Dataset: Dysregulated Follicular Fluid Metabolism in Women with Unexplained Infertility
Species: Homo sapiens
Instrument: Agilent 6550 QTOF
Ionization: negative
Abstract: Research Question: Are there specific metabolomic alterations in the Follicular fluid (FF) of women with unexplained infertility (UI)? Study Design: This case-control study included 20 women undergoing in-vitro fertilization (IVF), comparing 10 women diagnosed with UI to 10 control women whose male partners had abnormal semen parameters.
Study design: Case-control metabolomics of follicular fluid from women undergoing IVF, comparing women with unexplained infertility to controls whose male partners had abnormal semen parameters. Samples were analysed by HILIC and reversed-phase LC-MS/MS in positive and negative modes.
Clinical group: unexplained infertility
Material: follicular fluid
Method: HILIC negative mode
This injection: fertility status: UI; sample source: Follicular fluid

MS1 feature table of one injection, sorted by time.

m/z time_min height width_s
595.282 7.29 2.3e3 10
237.088 7.36 7.6e4 13
186.074 7.36 2.3e3 122
708.082 7.42 3.4e3 304
131.080 7.54 1.8e3 14
293.174 7.58 4.6e3 225
265.144 7.73 1.2e4 212
132.865 7.73 9.2e3 473
325.180 7.77 4.3e3 205
709.084 7.80 1.9e3 272
342.021 7.80 1.8e3 191
339.195 7.87 3.4e3 185
359.099 7.87 2.1e3 98
309.170 7.90 2.6e3 193
311.164 7.92 3.8e3 228
539.132 7.96 2.2e3 20
400.996 8.00 2.4e3 203
298.029 8.00 2.0e3 267
134.863 8.11 9.6e3 384
393.273 8.26 6.3e3 221
395.270 8.26 2.2e3 241
136.860 8.39 3.8e3 373
153.865 8.54 2.3e3 333
616.056 8.60 1.9e3 311
365.241 8.68 2.4e3 230
198.951 8.84 2.8e3 239
226.965 8.97 5.5e3 29
195.044 9.04 3.3e3 23
221.009 9.04 3.1e3 22
154.944 9.04 2.9e3 359
148.988 9.04 1.8e3 33
187.038 9.06 2.3e3 22
359.094 9.06 2.0e3 35
286.931 9.07 2.0e3 32
304.941 9.07 1.8e3 29
418.071 9.09 3.4e3 365
195.031 9.21 2.6e3 126
373.078 9.39 6.1e3 371
400.192 9.46 3.0e3 14
517.557 9.62 2.2e3 215
